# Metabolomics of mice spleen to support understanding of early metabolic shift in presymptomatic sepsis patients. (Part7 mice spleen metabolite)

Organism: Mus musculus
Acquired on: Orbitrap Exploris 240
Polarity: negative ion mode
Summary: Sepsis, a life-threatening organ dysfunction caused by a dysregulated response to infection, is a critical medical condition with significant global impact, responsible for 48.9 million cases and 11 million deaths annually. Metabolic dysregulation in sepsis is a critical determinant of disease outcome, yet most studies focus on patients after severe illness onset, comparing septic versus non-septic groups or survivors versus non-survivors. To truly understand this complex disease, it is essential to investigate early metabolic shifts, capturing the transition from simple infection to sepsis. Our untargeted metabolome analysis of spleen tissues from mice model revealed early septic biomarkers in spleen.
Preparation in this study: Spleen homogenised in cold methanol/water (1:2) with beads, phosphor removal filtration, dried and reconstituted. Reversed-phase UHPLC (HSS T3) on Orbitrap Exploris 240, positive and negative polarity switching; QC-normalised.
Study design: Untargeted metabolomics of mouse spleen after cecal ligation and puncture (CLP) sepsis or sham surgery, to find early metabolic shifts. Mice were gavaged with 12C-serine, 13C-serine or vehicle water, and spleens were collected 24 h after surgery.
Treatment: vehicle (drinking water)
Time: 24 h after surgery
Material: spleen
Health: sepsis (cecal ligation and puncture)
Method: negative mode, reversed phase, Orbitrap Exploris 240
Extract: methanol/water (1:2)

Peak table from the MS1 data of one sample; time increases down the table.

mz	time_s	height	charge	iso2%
370.994	265	6.0e4	-	-
175.942	265	4.6e4	-	-
381.189	266	2.4e5	-	-
360.965	266	3.9e4	-	-
349.988	267	1.6e5	-	-
339.959	267	1.4e5	-	-
329.930	267	8.1e4	-	-
731.383	267	7.0e4	-	-
331.927	267	5.4e4	-	-
359.230	267	4.5e4	-	-
653.317	267	1.7e5	-	-
128.878	267	1.5e5	-	-
231.099	267	1.4e5	-	-
213.088	267	8.6e4	-	-
238.858	267	8.4e4	-	-
217.083	267	4.7e4	-	-
364.003	268	1.4e5	-	-
353.974	268	1.2e5	-	-
187.861	268	1.2e5	-	-
343.946	268	8.6e4	-	-
306.008	268	7.2e4	-	-
219.863	268	6.5e4	-	-
153.900	268	5.9e4	-	-
316.036	268	5.5e4	-	-
345.943	268	4.8e4	-	-
173.093	268	3.8e4	-	-
275.919	268	3.8e4	-	-
205.840	269	1.5e5	-	-
207.837	269	1.4e5	-	-
316.163	269	2.2e5	-	-
464.263	269	1.9e5	-	-
258.182	269	5.2e4	-	-
210.885	269	4.8e4	-	-
346.056	270	1.4e5	-	-
665.065	270	1.0e5	-	-
191.020	270	6.7e4	-	-
354.178	270	3.5e4	-	-
259.999	271	2.4e5	-	-
219.009	271	2.2e5	-	-
215.073	271	2.0e5	-	-
192.936	271	1.3e5	-	-
305.921	271	1.1e5	-	-
202.965	271	8.7e4	-	-
348.895	271	7.5e4	-	-
185.963	271	6.6e4	-	-
191.014	271	5.0e4	-	-
194.933	271	4.8e4	-	-
297.945	271	4.7e4	-	-
193.944	271	2.6e5	-	-
203.973	271	2.4e5	-	-
250.911	271	1.2e5	-	-
260.940	271	1.2e5	1	-
231.899	271	1.1e5	-	-
315.950	271	1.0e5	-	-
195.941	271	8.8e4	-	-
225.909	271	8.2e4	-	-
287.916	271	8.0e4	-	-
235.938	271	7.8e4	-	-
247.094	271	6.5e4	-	-
264.953	271	6.2e4	-	-
245.967	271	6.1e4	-	-
393.893	271	5.8e4	-	-
252.908	271	5.7e4	-	-
254.924	271	5.2e4	-	-
168.836	271	3.9e4	-	-
307.918	271	3.4e4	-	-
373.209	272	7.1e4	-	-
456.221	272	6.7e4	1	-
161.850	272	5.6e4	-	-
429.247	273	1.2e5	-	-
286.141	273	7.5e4	-	-
248.925	274	2.1e5	-	-
313.959	274	1.5e5	-	-
250.922	274	1.5e5	-	-
286.928	274	1.4e5	-	-
276.899	274	1.1e5	-	-
108.020	274	1.0e5	-	-
414.283	274	9.1e4	-	-
195.913	274	3.5e4	-	-
288.120	274	7.9e4	-	-
271.930	274	3.5e4	-	-
308.125	275	2.0e5	-	-
407.052	275	1.3e5	-	-
111.020	275	9.4e4	-	-
437.967	275	7.1e4	-	-
110.025	275	5.4e4	-	-
345.214	275	4.3e4	-	-
445.943	275	4.1e4	-	-
200.056	276	2.2e5	-	-
405.901	276	2.1e5	-	-
403.904	276	2.0e5	-	-
342.987	276	1.9e5	-	-
540.043	276	1.9e5	-	-
359.031	276	1.8e5	-	-
356.000	276	1.8e5	-	-
576.020	276	1.6e5	-	-
302.045	276	1.4e5	-	-
357.997	276	1.1e5	-	-
376.057	276	1.1e5	-	-
390.933	276	1.0e5	-	-
187.109	276	1.0e5	-	-
383.990	276	9.9e4	-	-
371.921	276	8.6e4	-	-
385.990	276	8.4e4	-	-
488.917	276	7.7e4	-	-
365.932	276	7.3e4	-	-
375.960	276	6.2e4	-	-
331.036	276	5.9e4	-	-
331.060	276	5.9e4	-	-
203.082	276	5.9e4	-	-
407.898	276	5.7e4	-	-
332.958	276	5.7e4	-	-
386.241	276	5.2e4	-	-
400.962	276	4.8e4	-	-
455.972	276	4.6e4	-	-
487.910	276	4.5e4	-	-
427.938	276	3.8e4	-	-
366.028	277	1.1e5	-	-
336.060	277	6.3e4	-	-
275.089	278	1.9e5	-	-
364.003	278	9.3e4	-	-
353.974	278	7.5e4	-	-
343.946	278	5.7e4	-	-
103.040	278	2.6e5	-	-
276.102	279	1.4e5	-	-
344.031	280	9.7e4	-	-
259.094	280	9.2e4	-	-
345.039	280	7.3e4	-	-
334.003	280	5.9e4	-	-
369.979	280	4.3e4	-	-
403.068	280	1.4e5	-	-
757.915	280	1.1e5	-	-
393.040	280	7.9e4	-	-
358.071	280	6.2e4	-	-
383.010	280	5.8e4	-	-
286.888	280	4.6e4	-	-
260.940	280	4.5e4	-	-
250.911	280	3.6e4	-	-
315.168	280	3.5e4	-	-
239.903	281	2.2e5	-	-
257.914	281	9.3e4	-	-
303.913	281	6.7e4	-	-
404.205	282	7.0e4	-	-
92.920	282	6.9e4	-	-
415.145	282	3.7e4	-	-
419.990	282	2.2e5	-	-
464.988	282	1.8e5	-	-
444.930	282	1.4e5	-	-
454.959	282	1.3e5	-	-
565.921	282	1.1e5	-	-
263.071	282	1.1e5	-	-
245.060	282	1.1e5	-	-
446.927	282	8.0e4	-	-
409.961	282	4.4e4	-	-
388.053	282	4.3e4	-	-
201.088	283	1.1e5	-	-
247.962	283	9.2e4	-	-
161.045	284	1.2e5	-	-
437.089	284	1.1e5	-	-
392.092	284	8.2e4	-	-
427.060	284	6.4e4	-	-
213.124	284	6.0e4	-	-
418.231	284	5.8e4	-	-
372.225	284	5.6e4	-	-
340.199	284	4.9e4	-	-
261.109	284	4.9e4	-	-
187.109	284	1.7e5	-	-
331.060	284	9.8e4	-	-
330.052	284	8.0e4	-	-
321.031	284	6.9e4	-	-
126.881	285	2.5e5	-	-
249.091	285	1.7e5	-	-
301.131	285	1.3e5	1	-
328.827	285	5.8e4	-	-
204.897	285	4.0e4	-	-
375.918	286	6.4e4	-	-
603.337	286	5.6e4	-	-
251.053	286	5.5e4	-	-
274.141	286	4.5e4	-	-
339.941	286	3.6e4	-	-
199.887	286	3.6e4	-	-
153.900	287	8.9e4	-	-
197.890	287	7.8e4	-	-
228.846	287	4.7e4	-	-
533.775	287	3.7e4	-	-
396.189	288	2.0e5	1	-
244.130	288	7.6e4	-	-
420.974	288	6.1e4	-	-
453.786	288	5.9e4	-	-
542.301	288	4.8e4	-	-
373.209	288	3.6e4	-	-
337.044	289	1.5e5	-	-
288.120	289	4.8e4	-	-
212.882	289	4.6e4	-	-
385.022	289	4.5e4	-	-
286.104	289	4.4e4	-	-
496.790	289	3.7e4	-	-
277.086	290	1.5e5	-	-
231.099	290	1.4e5	-	-
382.173	290	7.5e4	1	-
